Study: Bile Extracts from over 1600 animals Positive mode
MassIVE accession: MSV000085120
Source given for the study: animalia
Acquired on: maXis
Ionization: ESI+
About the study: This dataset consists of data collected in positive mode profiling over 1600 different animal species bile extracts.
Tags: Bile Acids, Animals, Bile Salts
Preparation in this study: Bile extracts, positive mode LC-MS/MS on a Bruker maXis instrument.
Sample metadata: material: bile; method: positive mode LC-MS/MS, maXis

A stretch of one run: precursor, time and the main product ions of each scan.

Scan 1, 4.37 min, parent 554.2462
105.072 (3), 145.103 (2), 148.007 (3), 155.038 (2), 159.119 (3), 184.075 (12), 197.084 (8), 232.978 (3), 237.133 (2), 267.074 (2), 299.058 (2), 302.108 (2), 327.134 (2), 413.255 (3), 423.217 (2), 454.309 (2), 457.328 (3), 464.289 (2), 500.220 (3), 505.195 (2), 518.159 (2), 518.223 (5), 519.200 (3), 520.250 (2), 536.229 (10), 537.235 (9), 538.248 (6), 554.247 (100)

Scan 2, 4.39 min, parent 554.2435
114.069 (6), 125.005 (5), 126.020 (11), 131.036 (6), 184.074 (32), 185.079 (6), 197.079 (5), 241.152 (7), 289.149 (6), 341.243 (9), 355.266 (9), 411.138 (5), 454.292 (45), 455.237 (6), 455.287 (5), 456.308 (7), 462.281 (7), 480.262 (6), 507.180 (6), 518.218 (6), 534.097 (5), 534.188 (9), 536.232 (20), 537.244 (11), 538.253 (9), 552.162 (5), 552.209 (7), 554.245 (100)

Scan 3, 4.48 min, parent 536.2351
145.101 (12), 148.005 (24), 159.118 (12), 199.148 (12), 201.166 (9), 213.161 (8), 215.182 (7), 227.141 (6), 227.175 (7), 239.179 (7), 241.194 (15), 253.193 (13), 254.198 (6), 349.290 (19), 367.301 (58), 368.302 (18), 385.310 (100), 386.314 (15), 403.316 (39), 404.332 (14), 413.266 (7), 457.296 (19), 458.308 (10), 465.265 (27), 466.264 (10), 484.262 (7), 502.262 (11), 536.240 (40)

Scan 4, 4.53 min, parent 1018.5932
339.267 (3), 462.267 (7), 464.281 (100), 465.285 (33), 466.284 (9), 467.291 (3), 480.272 (4), 482.290 (14), 483.298 (7), 486.263 (6), 504.272 (8), 522.285 (26), 523.288 (6), 965.507 (5), 966.517 (4)

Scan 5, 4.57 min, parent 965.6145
319.241 (4), 337.251 (18), 338.254 (4), 412.283 (100), 413.287 (30), 414.292 (5), 430.294 (67), 431.297 (19), 448.304 (24), 449.309 (7), 464.282 (19), 465.284 (5), 466.314 (26), 467.317 (7)

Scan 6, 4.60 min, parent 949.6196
339.267 (5), 464.281 (100), 465.284 (29), 466.283 (8), 482.290 (12), 483.295 (3), 500.303 (7)

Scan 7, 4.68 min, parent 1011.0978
464.281 (95), 465.285 (33), 466.285 (9), 482.291 (44), 483.296 (16), 484.293 (4), 500.303 (83), 501.306 (23), 502.307 (6), 504.271 (9), 522.284 (100), 523.287 (31), 524.288 (11), 999.606 (12), 1000.612 (7), 1001.607 (5)

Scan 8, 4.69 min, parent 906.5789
339.269 (5), 464.281 (100), 465.282 (29), 466.290 (8), 482.293 (15), 483.295 (5), 500.300 (10)

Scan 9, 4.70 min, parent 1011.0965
397.271 (3), 464.282 (100), 465.286 (29), 466.285 (9), 482.292 (50), 483.297 (14), 484.285 (6), 500.304 (84), 501.306 (25), 502.304 (9), 504.277 (7), 522.170 (3), 522.284 (91), 523.288 (27), 524.288 (9), 999.607 (10), 1000.610 (7)

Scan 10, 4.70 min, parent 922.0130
147.115 (1), 149.139 (1), 287.127 (1), 302.137 (1), 304.115 (1), 316.130 (1), 321.245 (1), 339.265 (1), 344.134 (1), 353.968 (1), 361.243 (1), 368.273 (1), 368.305 (1), 392.417 (1), 430.289 (1), 464.280 (13), 465.167 (1), 465.253 (2), 465.283 (3), 466.288 (1), 482.292 (1), 483.284 (1), 500.295 (1), 565.956 (1), 677.976 (3), 789.978 (3), 903.415 (1), 922.012 (100)

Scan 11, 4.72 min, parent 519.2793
126.022 (9), 148.004 (43), 201.165 (4), 208.065 (6), 211.148 (3), 215.182 (10), 229.158 (4), 321.256 (7), 339.268 (17), 340.271 (6), 354.172 (4), 361.247 (6), 379.262 (4), 383.288 (8), 397.269 (29), 464.280 (100), 465.285 (34), 466.283 (9), 482.294 (3), 486.262 (65), 487.267 (6), 502.229 (17), 503.228 (5), 504.273 (37), 505.277 (3)

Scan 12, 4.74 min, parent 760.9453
184.073 (35), 339.270 (6), 397.271 (8), 464.282 (100), 465.286 (31), 466.287 (7), 482.292 (20), 483.297 (4), 486.259 (6), 500.304 (17), 501.313 (6), 504.277 (24), 505.275 (6), 522.285 (70), 523.289 (20), 524.289 (7)

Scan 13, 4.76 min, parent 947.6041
339.268 (5), 414.298 (4), 464.281 (100), 465.285 (28), 466.283 (8), 482.293 (14), 483.295 (4), 500.302 (9)

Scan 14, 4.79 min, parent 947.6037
339.266 (7), 414.301 (5), 464.281 (100), 465.286 (28), 466.282 (7), 482.291 (13), 483.298 (4), 500.302 (8)

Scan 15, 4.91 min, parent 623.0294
204.976 (4), 267.944 (4), 269.938 (5), 287.949 (5), 289.944 (7), 290.927 (5), 291.937 (5), 329.957 (4), 331.951 (13), 349.964 (4), 351.956 (9), 352.947 (4), 353.954 (6), 354.948 (4), 393.967 (24), 395.968 (5), 413.978 (15), 415.972 (14), 455.984 (17), 457.980 (8), 475.992 (23), 477.988 (41), 478.981 (8), 540.005 (100), 541.010 (13), 558.020 (36), 559.015 (3), 623.033 (94)

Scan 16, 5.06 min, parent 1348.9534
414.298 (59), 415.301 (16), 432.310 (100), 433.312 (27), 434.314 (4), 450.319 (67), 451.323 (18), 452.326 (3), 899.637 (15), 900.640 (9)

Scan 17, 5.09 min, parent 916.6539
339.266 (3), 412.282 (3), 414.299 (63), 415.302 (18), 430.296 (6), 432.309 (21), 433.313 (5), 450.321 (22), 451.324 (7), 470.285 (40), 471.289 (9), 472.302 (100)

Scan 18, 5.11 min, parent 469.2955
149.131 (3), 158.081 (5), 161.132 (5), 175.146 (3), 201.163 (5), 203.179 (3), 211.147 (6), 215.181 (7), 225.163 (3), 229.160 (6), 229.196 (4), 231.179 (4), 252.154 (3), 278.181 (3), 292.189 (3), 304.188 (6), 318.203 (3), 321.255 (14), 332.220 (3), 339.266 (31), 340.270 (9), 397.273 (15), 414.298 (100), 415.303 (38), 416.310 (6), 432.311 (7), 454.296 (15)

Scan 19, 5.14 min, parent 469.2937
135.117 (4), 158.080 (4), 161.127 (4), 201.161 (6), 211.147 (3), 215.180 (10), 225.161 (3), 229.157 (4), 243.173 (3), 243.211 (4), 252.155 (3), 278.173 (3), 321.258 (13), 322.257 (3), 339.266 (25), 340.271 (9), 397.268 (17), 413.296 (3), 414.301 (100), 415.300 (30), 416.303 (6), 432.308 (5), 454.290 (17)

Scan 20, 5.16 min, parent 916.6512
339.267 (6), 414.299 (100), 415.302 (28), 416.306 (4), 432.309 (23), 433.313 (7), 450.320 (15), 451.323 (5), 472.303 (15)

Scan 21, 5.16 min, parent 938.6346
413.303 (25), 414.304 (29), 415.307 (10), 431.314 (14), 432.316 (14), 433.317 (4), 471.306 (4), 472.302 (100), 473.305 (28), 474.308 (5), 487.306 (5), 489.317 (95), 490.322 (29), 491.322 (5)

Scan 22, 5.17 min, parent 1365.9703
414.299 (35), 415.306 (13), 432.310 (36), 433.312 (9), 450.319 (100), 451.324 (29), 452.325 (4), 472.304 (5), 899.635 (5), 900.644 (4), 916.658 (3)

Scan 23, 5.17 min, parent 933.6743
413.304 (100), 414.302 (60), 415.305 (13), 431.313 (63), 432.313 (30), 433.316 (6), 450.319 (15), 451.329 (4), 472.301 (25), 484.363 (17), 485.361 (5), 486.319 (3), 488.281 (3), 489.321 (23)

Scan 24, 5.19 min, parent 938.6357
413.308 (6), 414.304 (13), 415.305 (6), 431.312 (6), 432.322 (8), 471.297 (3), 472.301 (100), 473.305 (28), 474.311 (4), 487.303 (9), 488.296 (13), 489.317 (88), 490.319 (26), 491.322 (6), 506.279 (5)

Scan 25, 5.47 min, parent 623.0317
125.993 (6), 247.935 (5), 269.936 (6), 287.943 (5), 289.948 (7), 290.930 (6), 291.935 (8), 331.953 (17), 351.963 (7), 353.949 (6), 373.965 (5), 391.979 (5), 393.972 (30), 413.977 (16), 414.960 (5), 415.970 (13), 455.986 (20), 457.983 (7), 475.991 (27), 477.987 (37), 478.989 (5), 539.885 (5), 540.005 (100), 541.010 (13), 557.943 (7), 558.017 (37), 559.021 (4), 623.033 (99)

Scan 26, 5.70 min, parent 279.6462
95.087 (7), 104.108 (15), 109.062 (6), 112.987 (7), 125.000 (22), 135.102 (4), 138.084 (5), 139.029 (4), 146.995 (7), 149.025 (8), 163.151 (5), 167.013 (4), 181.027 (17), 184.073 (100), 185.077 (5), 185.114 (4), 189.041 (4), 190.967 (13), 198.968 (4), 201.125 (4), 207.093 (5), 216.981 (14), 224.111 (7), 228.982 (8), 231.105 (4), 240.098 (67), 246.980 (10), 272.122 (6)

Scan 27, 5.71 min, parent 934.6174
104.108 (16), 146.981 (19), 184.049 (27), 184.074 (100), 337.275 (11), 361.272 (16), 362.286 (10), 414.299 (10), 457.224 (38), 458.236 (23), 464.252 (16), 464.282 (20), 465.289 (10), 482.314 (19), 483.239 (44), 486.325 (14), 488.304 (9), 500.268 (28), 501.278 (18), 501.313 (10), 504.312 (14), 507.242 (17), 516.283 (14), 542.235 (15), 542.320 (53), 543.319 (21), 544.339 (26), 566.327 (9)

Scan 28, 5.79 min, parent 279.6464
104.108 (19), 105.062 (4), 112.993 (13), 124.981 (6), 125.001 (15), 130.998 (10), 139.036 (4), 149.003 (9), 162.948 (4), 163.013 (4), 167.024 (8), 172.951 (6), 180.962 (6), 181.028 (5), 184.074 (100), 185.076 (7), 190.967 (15), 198.968 (5), 216.978 (28), 224.114 (5), 226.024 (4), 228.977 (19), 239.989 (4), 240.102 (18), 244.024 (7), 254.985 (5), 258.035 (8), 273.015 (4)

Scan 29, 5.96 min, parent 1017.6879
104.108 (8), 184.073 (100), 185.077 (6), 459.248 (3), 496.338 (48), 497.340 (12), 518.322 (8), 522.353 (37), 523.355 (11), 1017.689 (7)

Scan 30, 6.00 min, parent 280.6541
97.968 (7), 104.107 (23), 109.100 (6), 125.000 (37), 131.002 (9), 135.120 (6), 136.923 (8), 147.119 (10), 149.013 (31), 154.941 (10), 167.022 (9), 172.950 (12), 181.026 (16), 184.073 (100), 185.083 (9), 190.964 (34), 192.951 (15), 198.973 (8), 210.976 (10), 216.980 (28), 219.058 (6), 219.100 (7), 225.166 (6), 228.977 (33), 240.099 (52), 244.025 (6), 246.977 (8), 258.044 (14)

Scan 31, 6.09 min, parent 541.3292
104.108 (26), 146.982 (12), 184.073 (5), 339.286 (10), 485.262 (100), 486.266 (8)

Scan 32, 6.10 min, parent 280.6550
104.080 (4), 104.106 (21), 107.088 (5), 112.990 (11), 125.000 (10), 131.001 (10), 136.931 (4), 149.017 (15), 150.000 (5), 163.015 (10), 167.025 (16), 169.047 (4), 172.951 (8), 181.023 (4), 184.073 (100), 185.075 (11), 190.960 (8), 198.124 (4), 198.968 (15), 210.970 (12), 216.978 (26), 224.104 (9), 228.978 (20), 240.101 (13), 244.026 (6), 246.979 (5), 254.990 (7), 258.036 (10)

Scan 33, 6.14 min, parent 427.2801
104.114 (5), 109.031 (5), 116.060 (4), 124.988 (4), 147.118 (4), 175.139 (6), 184.077 (20), 185.141 (5), 201.157 (5), 202.172 (4), 208.979 (4), 215.176 (8), 265.199 (5), 315.250 (5), 372.293 (4), 381.295 (4), 416.280 (5), 427.278 (100)

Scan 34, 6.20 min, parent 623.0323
184.074 (7), 204.968 (3), 287.953 (6), 289.941 (11), 290.928 (5), 291.937 (6), 329.964 (4), 331.956 (13), 351.954 (9), 353.955 (5), 373.961 (9), 393.972 (26), 394.950 (4), 395.972 (8), 413.974 (19), 415.969 (15), 416.965 (4), 455.990 (27), 457.981 (5), 475.991 (20), 477.990 (29), 478.997 (6), 540.007 (100), 541.009 (11), 557.934 (7), 558.018 (27), 559.019 (3), 623.032 (85)

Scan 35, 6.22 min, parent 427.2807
95.088 (2), 112.041 (2), 115.057 (2), 149.136 (2), 157.118 (2), 171.118 (3), 184.075 (18), 190.971 (3), 246.131 (2), 323.274 (3), 331.208 (3), 365.252 (3), 394.266 (3), 394.289 (3), 427.281 (100)

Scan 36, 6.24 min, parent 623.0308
184.071 (6), 245.934 (5), 274.928 (5), 287.947 (6), 289.944 (7), 290.925 (7), 291.938 (7), 331.955 (12), 333.953 (5), 351.962 (9), 353.960 (6), 393.967 (20), 395.967 (8), 411.984 (5), 413.977 (14), 415.975 (12), 455.990 (17), 457.993 (6), 475.990 (29), 476.999 (5), 477.988 (39), 478.987 (7), 539.922 (8), 540.005 (100), 541.010 (11), 558.015 (26), 559.020 (5), 623.033 (91)

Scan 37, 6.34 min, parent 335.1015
149.024 (100), 150.027 (5), 167.057 (4), 205.096 (6), 214.932 (4), 232.944 (5), 299.123 (14), 300.101 (5), 300.138 (8)

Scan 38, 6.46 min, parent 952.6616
104.108 (26), 487.277 (44), 488.281 (13), 544.331 (5), 546.350 (100), 547.355 (30), 548.356 (5)

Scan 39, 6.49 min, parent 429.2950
119.084 (1), 371.292 (1), 411.327 (1), 413.235 (1), 429.294 (100)

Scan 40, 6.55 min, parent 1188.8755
146.980 (8), 184.074 (7), 599.477 (5), 599.505 (7), 600.497 (3), 723.501 (16), 724.494 (5), 778.525 (4), 782.566 (100), 783.566 (47), 784.574 (13), 785.578 (3)

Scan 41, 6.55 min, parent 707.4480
129.082 (3), 129.106 (3), 142.950 (4), 180.952 (3), 184.074 (81), 185.076 (5), 231.105 (3), 301.138 (100), 301.216 (4), 302.140 (17), 303.188 (4), 366.105 (4), 369.293 (3), 371.298 (5), 373.299 (3), 421.226 (4), 427.283 (20), 428.291 (5), 429.299 (21), 430.302 (4), 490.209 (4), 505.198 (5), 506.226 (5), 527.336 (3), 528.245 (5), 558.286 (3), 560.246 (3)

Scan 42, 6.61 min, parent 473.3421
133.102 (3), 149.023 (3), 176.066 (3), 184.076 (15), 240.008 (3), 270.048 (3), 307.254 (4), 332.212 (3), 359.239 (3), 429.289 (6), 430.296 (3), 448.314 (3), 454.299 (3), 471.273 (3), 471.330 (6), 473.344 (100)

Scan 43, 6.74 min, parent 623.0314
184.071 (18), 245.941 (5), 248.984 (5), 269.932 (4), 274.928 (4), 283.023 (7), 289.946 (5), 290.926 (6), 291.939 (6), 329.959 (4), 331.952 (15), 333.944 (4), 351.959 (6), 373.958 (6), 393.970 (22), 395.980 (5), 413.976 (17), 415.969 (15), 455.987 (23), 457.983 (6), 475.991 (20), 477.991 (42), 478.991 (7), 540.008 (100), 541.007 (16), 558.017 (39), 559.016 (9), 623.029 (100)

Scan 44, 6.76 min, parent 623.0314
125.996 (6), 184.073 (20), 287.944 (5), 289.942 (6), 290.928 (5), 291.941 (7), 309.954 (5), 331.953 (12), 351.958 (9), 352.938 (4), 353.957 (5), 373.959 (5), 391.960 (4), 393.971 (20), 395.962 (6), 413.973 (16), 415.965 (11), 455.991 (17), 457.963 (5), 475.997 (19), 476.998 (5), 477.987 (29), 478.984 (6), 539.875 (4), 540.004 (88), 541.005 (13), 558.014 (33), 623.033 (100)

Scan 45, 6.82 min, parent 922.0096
104.111 (7), 146.981 (28), 164.997 (6), 184.073 (15), 301.143 (15), 302.153 (5), 502.143 (5), 518.315 (10), 578.514 (6), 599.498 (10), 600.490 (5), 627.528 (6), 723.466 (8), 723.503 (7), 724.500 (7), 751.521 (7), 782.560 (13), 783.586 (8), 784.555 (5), 808.548 (6), 810.556 (6), 836.482 (5), 922.006 (100)

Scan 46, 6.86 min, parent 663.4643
104.090 (2), 104.105 (3), 146.980 (5), 155.012 (2), 175.148 (2), 184.041 (4), 184.072 (23), 185.082 (5), 186.085 (2), 247.022 (2), 355.217 (2), 387.250 (2), 441.240 (2), 461.224 (2), 483.249 (3), 484.184 (2), 485.246 (2), 621.981 (2), 663.464 (100)

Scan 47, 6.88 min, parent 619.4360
165.094 (5), 184.071 (10), 245.940 (6), 248.977 (3), 269.942 (4), 289.944 (4), 290.928 (6), 291.937 (4), 331.956 (9), 333.952 (7), 351.966 (8), 371.961 (3), 393.967 (21), 411.979 (7), 413.978 (11), 414.969 (5), 415.979 (12), 455.990 (19), 457.974 (4), 475.994 (18), 477.988 (32), 479.000 (4), 539.885 (4), 540.003 (79), 541.008 (9), 557.967 (7), 558.017 (33), 619.437 (100)

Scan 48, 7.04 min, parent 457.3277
104.109 (2), 159.125 (2), 184.070 (10), 195.030 (2), 252.275 (2), 457.327 (100)

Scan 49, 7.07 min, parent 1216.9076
146.983 (4), 184.075 (5), 599.495 (5), 723.499 (16), 724.494 (8), 779.529 (4), 780.549 (6), 782.568 (100), 783.568 (60), 784.571 (20), 785.583 (6), 810.596 (4)

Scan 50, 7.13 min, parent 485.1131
146.982 (8), 149.023 (100), 149.137 (4), 150.006 (4), 150.031 (10), 166.994 (5), 167.019 (6), 172.872 (6), 172.957 (45), 173.957 (8), 174.952 (13), 184.072 (25), 190.968 (53), 192.965 (21), 227.039 (7), 243.046 (4), 245.013 (42), 245.079 (7), 247.003 (14), 249.007 (6), 299.056 (4), 299.123 (35), 319.118 (5), 341.252 (5), 450.357 (4), 451.343 (8), 485.114 (22)

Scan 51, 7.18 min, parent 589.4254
122.058 (2), 130.029 (2), 140.063 (2), 149.005 (1), 184.073 (2), 345.208 (2), 373.205 (4), 461.252 (1), 478.332 (3), 494.279 (1), 589.426 (100)
